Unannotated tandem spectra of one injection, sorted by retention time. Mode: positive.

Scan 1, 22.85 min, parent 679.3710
major, >10%: m/z 166.1621, 193.1104, 194.1420, 224.1955, 249.9264, 280.1145, 282.1056, 320.3308, 334.3097, 336.2490, 350.2570, 366.3371, 382.2313, 384.3017, 451.3031, 473.2411, 476.4151, 477.3809, 492.4768, 493.4391, 533.4776, 548.4331, 561.4894, 579.4758, 605.4431, 619.5134, 621.8022, 623.4009, 631.6302, 632.5739, 633.3396, 647.5961, 648.6297, 661.4109, 662.4463, 670.6301

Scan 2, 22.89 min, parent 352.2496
major, >10%: m/z 165.0885, 166.0943, 193.0302, 194.0932, 210.0906, 306.2583, 334.3482, 335.3776, 350.2916
minor, <10%: m/z 150.1201, 164.0800, 192.0986, 238.1637

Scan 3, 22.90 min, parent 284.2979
major, >10%: m/z 158.1415, 248.2372, 249.3060, 266.2230, 284.3017
minor, <10%: m/z 110.0636, 130.1105, 135.0795, 143.8636, 166.1442, 194.2278, 197.1690, 199.2540, 200.2509, 214.2401, 223.0769, 224.1964, 228.1878, 239.1713, 252.0525, 256.2114

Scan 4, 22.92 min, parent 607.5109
major, >10%: m/z 272.2934, 279.1704, 280.0888, 336.3144, 337.2427, 379.1902, 413.3315, 495.3008, 547.3792, 550.4445, 551.3466, 563.2132, 571.4005, 572.5096, 579.4645, 589.5726, 590.5444
minor, <10%: m/z 271.2991, 273.2102, 281.2064, 298.1275, 335.3221, 380.2020, 390.3680, 433.2871, 462.2170, 463.4482, 494.3123, 533.4283, 549.4342, 552.2933, 562.4401, 564.0549, 595.8371, 598.1347, 599.0555

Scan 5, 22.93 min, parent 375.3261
major, >10%: m/z 263.0495, 319.1125

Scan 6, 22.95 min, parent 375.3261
major, >10%: m/z 135.0089, 172.0619, 188.0590, 319.1180
minor, <10%: m/z 107.0802, 125.0038, 142.0757, 155.0735

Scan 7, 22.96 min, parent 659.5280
major, >10%: m/z 172.1568, 431.3397, 487.4539, 488.3141, 603.3721, 641.4913, 642.5356, 650.7586
minor, <10%: m/z 332.2695, 334.3706, 348.2026, 350.2851, 362.2662, 375.3096, 382.1831, 449.1649, 456.4962, 459.3774, 460.4587, 486.4160, 489.3799, 513.3971, 541.9901, 579.3633, 601.5557, 612.6969, 627.3619, 629.5535, 643.4338

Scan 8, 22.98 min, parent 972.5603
major, >10%: m/z 222.0783, 227.0128, 272.2928, 303.2080, 350.2800, 352.4340, 369.6542, 391.3066, 463.4481, 516.4436, 561.5376, 575.4203, 609.4551, 643.5914, 660.3455, 682.4075, 694.2793, 696.5518, 722.5648, 738.4711, 742.6747, 745.5933, 775.5531, 794.5577, 840.8046, 850.5795, 852.7405, 859.2913, 860.4900, 872.6930, 901.3536, 912.3037, 928.8312, 953.8574, 954.8385, 955.5823

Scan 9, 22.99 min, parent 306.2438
major, >10%: m/z 165.8212, 194.0841, 246.2566, 271.1965, 278.1859, 287.3058, 288.2769, 289.2377
minor, <10%: m/z 81.0992, 123.0669, 134.0708, 151.1463, 170.0680, 173.0326, 177.0382, 190.0971, 198.1551, 199.0789, 201.1441, 209.1696, 210.0795, 221.2013, 249.1946, 260.1305, 261.2029, 270.2145, 297.7739

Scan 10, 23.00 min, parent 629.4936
major, >10%: m/z 143.1192, 629.4916
minor, <10%: m/z 130.8431, 140.0885, 186.9904, 224.8992, 259.3209, 281.0491, 294.1795, 350.2342, 423.1558, 590.2343, 593.2854

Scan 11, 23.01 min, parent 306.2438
major, >10%: m/z 194.1638, 246.1248, 278.2210, 288.1083, 289.1841, 296.9630
minor, <10%: m/z 121.1305, 149.1408, 151.0832, 175.0823, 177.0866, 184.2269, 192.2347, 208.1690, 210.2502, 216.0767, 221.1154, 232.1642, 243.2549, 248.2455, 250.2272, 264.3067, 270.2197

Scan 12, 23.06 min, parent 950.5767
major, >10%: m/z 231.2092, 233.2385, 289.2793, 291.2741, 329.3918, 331.8989, 347.3948, 349.2850, 405.4104, 407.3892, 465.5134, 521.6462, 523.5867, 581.2737, 637.3234, 639.4475, 672.1180, 741.4323, 751.6375, 755.7118, 793.8445, 811.6250, 813.8209, 868.7947, 869.6343, 886.8090, 887.5634, 890.8560, 893.5533, 915.3547, 922.5848, 933.7527
minor, <10%: m/z 293.1946, 377.2736, 549.7594, 847.0428

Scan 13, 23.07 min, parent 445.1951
major, >10%: m/z 215.1321, 241.2106, 271.2235, 279.1347, 333.1072, 335.2037, 389.1625
minor, <10%: m/z 159.1089, 353.2105, 429.1558

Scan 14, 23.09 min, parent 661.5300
major, >10%: m/z 334.3490, 348.3593, 489.4445, 561.5060, 591.2397, 603.5894, 605.4260, 629.5372, 643.4728, 644.4599, 661.5317
minor, <10%: m/z 245.8884, 262.2678, 318.3160, 333.3302, 336.3894, 363.4188, 366.4456, 376.4026, 460.3744, 467.4329, 475.3381, 505.5490, 519.4553, 533.6169, 547.8215, 564.7841, 575.4423, 576.5162, 585.5333, 604.7058, 625.4527, 626.3624, 630.4174, 645.4495, 652.7018

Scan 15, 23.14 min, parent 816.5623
major, >10%: m/z 195.0482, 195.9952, 400.2878, 466.3693, 470.9460, 504.2475, 519.4350, 545.6100, 551.6425, 566.3526, 567.6172, 574.7465, 590.3298, 621.3763, 630.0040, 631.5348, 632.4749, 687.4343, 715.4072, 716.4497, 721.9237, 735.3386, 756.4943, 758.5056, 760.5696, 767.4740, 769.6420, 773.4541, 774.3644, 781.6282, 784.6095, 785.3315, 787.6118, 793.8851, 798.6150, 799.5151

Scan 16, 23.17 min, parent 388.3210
major, >10%: m/z 241.0915, 279.1492, 311.3428, 325.2535, 332.2270, 333.0818, 343.3808, 371.2966, 383.3191
minor, <10%: m/z 126.0953, 141.1102, 215.2375, 223.1843, 230.2559, 269.2393, 273.2586, 278.1984, 302.3333, 316.3240, 318.3631, 370.3294

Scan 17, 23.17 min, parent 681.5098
major, >10%: m/z 195.1332, 268.7137, 282.1698, 294.3060, 310.2353, 312.3488, 328.1767, 352.3965, 470.4775, 471.9691, 582.7356, 605.4591, 607.3676, 622.3681, 623.7449, 625.3019, 663.4822, 664.2188, 681.5028
minor, <10%: m/z 198.2274, 276.2167, 283.0655, 327.1937, 353.3433, 432.9646, 469.4908, 477.2785, 531.3835, 535.5187, 569.7934, 588.5682, 593.5468, 595.4673, 606.5068, 621.6992, 673.0891

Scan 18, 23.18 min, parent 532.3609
major, >10%: m/z 375.1758, 431.2387, 487.3019
minor, <10%: m/z 532.3593

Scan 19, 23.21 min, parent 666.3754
major, >10%: m/z 279.1173, 335.1806, 509.1903, 565.2534, 621.3165
minor, <10%: m/z 223.0541, 271.2085, 433.1588, 453.1274

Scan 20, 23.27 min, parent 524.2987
major, >10%: m/z 239.0491, 469.1225
minor, <10%: m/z 108.0454, 120.9832, 141.0711, 189.1296, 227.0493, 273.1825, 283.1127, 413.0588

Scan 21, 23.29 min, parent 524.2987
major, >10%: m/z 469.1913, 506.3610, 507.3810
minor, <10%: m/z 195.0693, 468.3933, 479.4734

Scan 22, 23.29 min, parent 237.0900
major, >10%: m/z 116.9692, 134.9798, 195.0380, 237.0861

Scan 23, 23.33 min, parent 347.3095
major, >10%: m/z 235.1623, 259.2136, 287.2657, 291.1537, 329.2457, 330.2830, 331.3652
minor, <10%: m/z 89.1006, 151.1675, 191.1753, 237.1099, 273.0717, 275.2458, 301.2624, 302.2243, 311.3324, 317.3746, 319.3518

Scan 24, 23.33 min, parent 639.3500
major, >10%: m/z 337.0271, 338.0299, 339.0322, 393.0905, 394.0941, 395.0955, 471.1293, 526.1882, 527.1916, 582.2516, 583.2543
minor, <10%: m/z 147.1185, 331.1331, 433.1615, 470.1240

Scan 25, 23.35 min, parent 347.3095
major, >10%: m/z 273.1760, 301.2930, 305.2550, 319.2742, 329.2365, 330.3147, 331.2446
minor, <10%: m/z 133.0376, 151.1935, 165.1993, 191.2372, 220.1403, 221.1874, 247.1639, 277.1055, 287.1827, 303.3479, 311.1871

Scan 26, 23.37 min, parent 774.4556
major, >10%: m/z 184.0474, 263.2373, 310.3743, 390.7513, 481.3283, 517.5079, 697.4951, 701.4149, 716.5297, 718.4838, 722.5498, 738.7980, 739.5157, 742.4448, 756.5536, 757.5551, 758.4657
minor, <10%: m/z 305.3129, 315.3313, 463.3356, 490.4164, 514.2360, 538.4827, 547.7444, 589.6954, 610.4784, 640.8081, 641.5797, 649.4028, 678.4463, 688.0361, 696.8496, 709.9113, 711.7012, 721.4800, 755.0344

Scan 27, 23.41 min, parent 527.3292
major, >10%: m/z 191.1094, 398.1323, 454.1854, 510.3264
minor, <10%: m/z 135.0067, 508.8436

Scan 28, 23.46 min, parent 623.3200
major, >10%: m/z 433.1581, 434.1614, 435.1643, 623.3230
minor, <10%: m/z 147.1183, 148.1217, 189.1659, 223.0543, 239.0495, 244.9996, 246.0027, 295.1123, 296.1153, 321.0312, 322.0362, 377.0960, 378.0994, 379.1009, 566.2585

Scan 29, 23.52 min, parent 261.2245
major, >10%: m/z 149.0850, 163.1523, 243.1990
minor, <10%: m/z 121.0920, 135.1216, 147.1094, 159.1461, 161.1664, 173.1292, 177.1730, 187.1309

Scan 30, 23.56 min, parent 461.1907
major, >10%: m/z 335.1936, 405.1581, 433.1970
minor, <10%: m/z 271.2361, 433.8796

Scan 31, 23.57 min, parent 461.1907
major, >10%: m/z 335.1690, 405.1274, 433.1514

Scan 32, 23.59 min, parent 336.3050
major, >10%: m/z 301.3018, 318.3056, 319.3266
minor, <10%: m/z 277.2703, 280.2461, 283.3407

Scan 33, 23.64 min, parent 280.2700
major, >10%: m/z 245.2704, 262.2786, 263.2823
minor, <10%: m/z 244.2451

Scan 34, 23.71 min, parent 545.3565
major, >10%: m/z 249.2710, 316.1869, 317.2671, 360.2990, 442.3726, 473.4104, 482.5519, 485.4403, 486.4659, 487.3470, 500.4601, 503.3847, 509.4005, 518.7095, 527.5038
minor, <10%: m/z 129.1416, 215.0980, 327.2599, 358.3002, 359.4301, 373.3099, 391.3108, 393.4198, 401.2664, 449.9968, 459.4535, 469.2359, 474.0363, 489.1896, 491.5525, 499.5370, 511.2184, 513.3549, 528.2809, 529.0930, 536.9422

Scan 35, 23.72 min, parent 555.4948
major, >10%: m/z 327.2732, 499.3770, 520.5371, 523.3738, 537.4771, 538.5345
minor, <10%: m/z 180.1051, 218.1788, 243.2668, 273.8194, 287.1856, 331.2689, 364.2586, 417.4464, 426.4574, 438.3717, 441.2787, 491.1263, 492.4283, 495.3392, 503.7764, 519.4535, 522.3975, 527.6133, 539.5155, 547.1335

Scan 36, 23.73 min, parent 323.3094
major, >10%: m/z 267.2059, 278.2349, 282.2208, 287.2960, 291.2166, 305.2395
minor, <10%: m/z 97.1149, 137.1016, 181.8539, 211.1441, 221.2630, 235.2906, 253.0607, 269.2108, 306.2878, 307.3738

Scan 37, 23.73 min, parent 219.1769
major, >10%: m/z 121.1306, 135.1411, 140.9645, 163.0586, 177.1846, 201.1219
minor, <10%: m/z 109.1247, 137.1212, 145.1623, 149.0730

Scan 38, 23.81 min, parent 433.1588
major, >10%: m/z 279.0690, 320.9701, 377.0974, 415.3416, 416.3831
minor, <10%: m/z 171.0941, 215.0946, 222.9911, 244.9833, 322.8872, 335.1476, 398.4519

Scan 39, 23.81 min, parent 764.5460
major, >10%: m/z 375.1756, 431.2387, 487.3010
minor, <10%: m/z 261.2240, 319.1133

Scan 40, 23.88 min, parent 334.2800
major, >10%: m/z 264.2249, 278.2678, 299.3463, 304.3091, 316.2893, 317.2401
minor, <10%: m/z 151.1397, 165.1802, 182.2157, 198.0287, 205.2544, 212.1407, 219.1850, 222.2124, 226.1819, 233.1860, 236.2318, 250.1944, 256.1638, 262.2379, 280.2925, 288.3342, 290.2686, 292.3355, 293.2468, 296.2430, 298.3408, 305.1788, 332.0571

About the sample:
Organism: Mus musculus
Mass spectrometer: LTQ Orbitrap Velos
Study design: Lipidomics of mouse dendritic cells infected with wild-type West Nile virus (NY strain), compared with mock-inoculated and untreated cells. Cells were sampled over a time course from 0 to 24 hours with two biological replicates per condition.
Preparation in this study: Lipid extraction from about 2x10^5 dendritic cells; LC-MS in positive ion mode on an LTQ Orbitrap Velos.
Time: 0 h
Treatment: untreated
Material: dendritic cells
Method: lipidomics, positive mode, LTQ Orbitrap Velos
Data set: Mouse dendritic cell lipidome response to wild-type West Nile virus (WNV-NY)
Accession: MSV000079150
